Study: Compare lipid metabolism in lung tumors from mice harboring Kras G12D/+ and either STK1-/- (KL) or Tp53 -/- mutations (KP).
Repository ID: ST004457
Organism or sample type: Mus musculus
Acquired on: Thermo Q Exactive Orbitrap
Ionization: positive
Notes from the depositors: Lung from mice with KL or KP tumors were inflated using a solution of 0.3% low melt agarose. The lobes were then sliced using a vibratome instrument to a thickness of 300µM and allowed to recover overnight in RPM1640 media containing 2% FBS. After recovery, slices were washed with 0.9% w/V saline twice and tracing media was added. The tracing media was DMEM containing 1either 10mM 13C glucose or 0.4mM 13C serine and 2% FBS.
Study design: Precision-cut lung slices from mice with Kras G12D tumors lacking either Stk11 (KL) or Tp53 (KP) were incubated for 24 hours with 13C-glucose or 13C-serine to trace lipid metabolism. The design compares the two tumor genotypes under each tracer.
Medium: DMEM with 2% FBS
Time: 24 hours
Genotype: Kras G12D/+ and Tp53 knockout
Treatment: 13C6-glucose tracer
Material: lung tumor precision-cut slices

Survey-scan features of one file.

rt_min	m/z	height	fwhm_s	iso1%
11.31	887.005	1.2e6	6	-
11.31	798.563	1.0e6	7	-
11.31	1652.097	9.0e5	5	-
11.31	736.527	7.5e5	4	-
11.32	840.574	4.2e6	6	52
11.32	698.542	3.6e6	5	-
11.32	1699.100	3.4e6	5	87
11.32	766.539	2.1e6	14	51
11.32	823.548	2.0e6	4	55
11.32	873.622	1.8e6	5	-
11.32	950.816	1.8e6	19	-
11.32	874.665	1.3e6	4	-
11.32	843.584	1.3e6	5	-
11.32	844.613	1.2e6	4	50
11.32	616.578	9.5e5	9	-
11.32	984.895	7.6e5	19	-
11.32	565.518	6.7e5	5	-
11.33	705.565	4.1e6	5	46
11.33	699.546	3.8e6	5	-
11.33	704.562	3.1e6	3	-
11.33	805.573	2.6e6	8	39
11.33	856.595	2.1e6	5	59
11.33	794.580	1.9e6	9	-
11.33	813.976	1.0e6	5	-
11.33	1648.078	1.0e6	9	148
11.33	826.591	9.0e5	10	-
11.33	775.715	8.3e5	8	-
11.33	1262.817	8.1e5	2	-
11.33	1774.008	7.2e5	5	-
11.33	520.508	6.9e5	8	-
11.34	790.549	7.2e6	9	-
11.34	761.561	6.2e6	6	-
11.34	762.564	5.5e6	6	-
11.34	662.511	4.5e6	6	42
11.34	1601.083	1.3e6	7	64
11.34	1651.092	1.3e6	7	-
11.34	1438.067	8.7e5	6	-
11.34	1529.082	7.6e5	4	-
11.34	714.506	6.7e5	5	-
11.35	816.574	7.1e6	6	40
11.35	765.574	7.0e6	6	69
11.35	763.567	6.7e6	6	-
11.35	819.584	5.6e6	5	37
11.35	769.587	3.3e6	6	39
11.35	532.411	3.1e6	5	-
11.35	1026.693	1.7e6	5	56
11.35	736.491	1.5e6	6	-
11.35	797.591	1.1e6	6	-
11.35	858.525	7.3e5	10	-
11.35	775.548	7.3e6	8	50
11.35	764.571	5.5e6	6	-
11.35	822.594	3.9e6	5	49
11.35	656.560	3.1e6	7	44
11.35	802.558	3.1e6	5	31
11.35	778.557	1.4e6	4	33
11.35	796.586	1.2e6	7	-
11.35	618.584	1.0e6	12	-
11.35	874.625	9.9e5	5	-
11.35	1617.100	7.6e5	7	-
11.35	917.593	7.4e5	6	-
11.36	799.547	3.0e6	6	66
11.36	1600.080	1.3e6	8	-
11.36	797.552	1.1e6	5	-
11.36	1508.087	9.0e5	4	74
11.36	620.591	7.9e5	11	-
11.36	1542.075	7.7e5	6	92
11.37	930.606	7.1e6	6	-
11.37	1463.079	5.7e6	5	80
11.37	1460.069	5.2e6	7	92
11.37	747.594	3.4e6	8	32
11.37	719.531	2.5e6	5	-
11.37	782.571	2.3e6	5	-
11.37	1624.079	2.2e6	7	115
11.37	1484.068	1.9e6	5	104
11.37	1587.083	1.3e6	5	66
11.37	1505.079	1.2e6	5	68
11.37	771.594	1.1e6	7	-
11.37	1437.062	9.2e5	7	-
11.37	1491.094	7.2e5	5	-
11.37	1532.090	6.9e5	5	87
11.37	797.530	6.8e5	6	-
11.38	913.580	4.1e6	6	-
11.38	813.573	3.1e6	2	-
11.38	933.616	2.6e6	6	41
11.38	795.583	2.3e6	7	-
11.38	1487.078	1.9e6	5	99
11.38	916.589	1.5e6	6	-
11.38	736.584	1.0e6	5	-
11.38	915.586	9.0e5	4	-
11.38	827.593	7.5e5	12	-
11.39	753.574	7.1e6	5	-
11.39	796.549	2.0e6	5	-
11.39	694.480	1.6e6	5	46
11.39	667.537	1.2e6	6	61
11.39	1434.054	9.9e5	9	99
11.39	820.569	8.5e5	9	-
11.39	828.595	7.7e5	8	-
11.39	932.770	7.5e5	14	-
11.40	712.491	5.2e6	6	46
11.40	791.552	5.1e6	9	-
11.40	715.501	2.8e6	5	50
11.40	674.560	8.0e5	5	-
11.40	531.462	7.4e5	8	-
11.40	829.599	7.0e5	8	-
11.41	591.534	2.4e6	7	41
11.41	923.637	1.4e6	6	46
11.41	824.582	1.2e6	10	-
11.41	670.548	8.3e5	4	-
11.42	691.501	3.5e6	6	43
11.42	594.544	1.5e6	6	38
11.42	814.592	1.0e6	5	63
11.42	672.554	8.7e5	4	-
11.42	825.693	7.6e5	8	71
11.42	1704.125	7.0e5	5	-
11.42	900.801	5.8e6	29	-
11.42	752.519	3.9e6	8	48
11.42	834.525	2.8e6	10	69
11.42	784.584	2.5e6	4	40
11.42	774.711	1.7e6	18	-
11.42	738.543	1.2e6	7	45
11.42	826.727	1.1e6	6	-
11.42	772.547	9.4e5	6	61
11.42	886.821	8.4e5	18	-
11.42	821.612	7.1e5	3	52
11.42	822.576	6.8e5	10	-
11.43	924.801	7.0e6	28	65
11.43	810.576	6.2e6	6	-
11.43	785.606	5.0e6	5	61
11.43	746.533	3.5e6	7	-
11.43	951.820	1.2e6	9	-
11.43	1534.085	1.1e6	6	106
11.43	842.590	7.9e5	4	-
11.43	547.472	7.1e5	15	-
11.43	523.472	6.7e5	5	-
11.43	826.535	6.6e5	5	-
11.44	858.753	2.0e6	8	51
11.44	1255.789	8.8e5	6	-
11.44	915.636	7.6e5	6	-
11.44	898.609	6.7e5	3	-
11.45	909.616	5.5e6	5	-
11.45	781.571	3.4e6	13	-
11.45	907.637	1.9e6	6	62
11.45	911.622	1.6e6	5	85
11.45	595.560	7.3e5	2	-
11.45	672.541	7.0e5	5	-
11.45	564.429	7.0e5	5	-
11.46	892.590	4.3e6	5	44
11.46	516.426	1.0e6	4	-
11.47	762.506	6.7e6	5	51
11.47	646.581	3.4e6	5	38
11.47	742.537	2.4e6	6	42
11.47	729.574	1.5e6	6	-
11.47	895.602	1.4e6	4	-
11.47	669.517	1.3e6	6	50
11.47	1510.084	1.2e6	8	-
11.47	728.571	1.0e6	5	-
11.47	842.572	9.6e5	7	-
11.47	793.596	9.4e5	3	-
11.47	732.583	7.6e5	6	-
11.47	666.506	7.4e5	10	-
11.48	835.622	2.1e6	4	59
11.48	747.536	1.6e6	8	-
11.48	691.574	1.4e6	4	47
11.48	1448.069	1.1e6	4	74
11.48	752.727	9.8e5	14	-
11.48	849.585	7.3e5	5	-
11.48	1503.108	6.6e5	3	-
11.49	765.516	3.1e6	6	59
11.49	894.598	1.4e6	6	-
11.49	637.556	1.3e6	5	-
11.49	818.593	1.2e6	6	-
11.49	641.550	1.1e6	6	40
11.49	540.498	1.1e6	6	-
11.49	802.535	1.0e6	12	-
11.49	1501.094	7.4e5	4	-
11.49	878.569	7.3e6	4	66
11.49	1512.097	2.5e6	4	136
11.49	881.577	2.3e6	5	44
11.49	1477.093	1.8e6	3	75
11.49	777.547	1.7e6	9	-
11.49	1563.109	1.7e6	8	100
11.49	1511.088	1.7e6	6	-
11.49	748.549	1.6e6	12	-
11.49	897.584	1.4e6	4	51
11.49	1474.083	1.2e6	4	128
11.49	1566.121	7.8e5	7	137
11.49	771.602	7.2e5	3	-
11.49	850.559	7.1e5	9	-
11.50	688.528	3.0e6	9	43
11.50	636.496	2.5e6	5	36
11.50	639.506	1.3e6	5	-
11.50	901.580	7.2e5	3	-
11.50	617.550	6.9e5	7	-
11.51	1483.120	6.7e6	5	97
11.51	1507.121	1.4e6	4	108
11.51	831.590	1.2e6	5	-
11.51	1592.143	9.4e5	4	-
11.51	716.511	8.8e5	4	-
11.52	1433.104	5.3e6	4	89
11.52	681.523	4.7e6	5	41
